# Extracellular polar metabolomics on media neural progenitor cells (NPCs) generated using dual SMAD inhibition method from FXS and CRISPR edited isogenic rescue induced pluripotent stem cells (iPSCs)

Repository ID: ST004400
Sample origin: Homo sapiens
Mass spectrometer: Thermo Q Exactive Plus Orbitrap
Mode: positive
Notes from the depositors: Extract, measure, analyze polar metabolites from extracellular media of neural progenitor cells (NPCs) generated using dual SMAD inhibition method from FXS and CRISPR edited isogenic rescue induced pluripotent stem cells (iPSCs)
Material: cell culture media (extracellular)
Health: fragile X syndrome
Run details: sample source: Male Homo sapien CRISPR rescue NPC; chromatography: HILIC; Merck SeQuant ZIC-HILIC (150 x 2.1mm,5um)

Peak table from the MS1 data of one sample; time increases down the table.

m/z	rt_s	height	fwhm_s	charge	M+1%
128.126	467	9.4e4	13	-	-
139.086	468	4.5e5	17	-	-
197.128	468	4.1e5	17	-	-
153.102	468	3.8e5	21	-	-
235.072	468	3.2e5	13	-	-
114.055	468	2.8e5	68	-	-
228.086	468	2.4e5	13	-	-
282.118	468	2.1e5	23	-	-
180.062	468	2.0e5	17	-	-
265.111	468	1.9e5	27	-	-
215.139	468	1.5e5	28	-	-
441.156	468	1.4e5	13	-	-
339.373	468	1.3e5	13	-	-
142.086	468	1.3e5	11	-	-
128.094	468	1.1e5	7	-	-
151.061	468	1.1e5	67	-	-
428.275	468	1.1e5	10	-	-
275.160	468	1.0e5	7	-	-
222.116	468	9.6e4	44	-	-
232.118	468	9.1e4	24	-	-
174.087	468	8.6e4	16	-	-
167.093	468	8.2e4	13	-	-
184.097	469	5.1e5	13	-	-
202.107	469	4.9e5	16	-	-
267.155	469	4.2e5	27	-	-
176.118	469	3.8e5	13	-	-
170.129	469	3.8e5	13	-	-
89.108	469	3.5e5	28	-	-
350.148	469	3.2e5	9	-	-
73.077	469	3.0e5	20	-	-
183.113	469	2.8e5	16	-	-
142.134	469	2.5e5	63	-	-
139.106	469	2.5e5	27	-	-
237.123	469	1.9e5	20	-	-
214.067	469	1.8e5	9	-	-
198.075	469	1.7e5	17	-	-
121.076	469	1.7e5	26	-	-
198.043	469	1.7e5	13	-	-
161.128	469	1.7e5	9	-	-
209.092	469	1.6e5	10	-	-
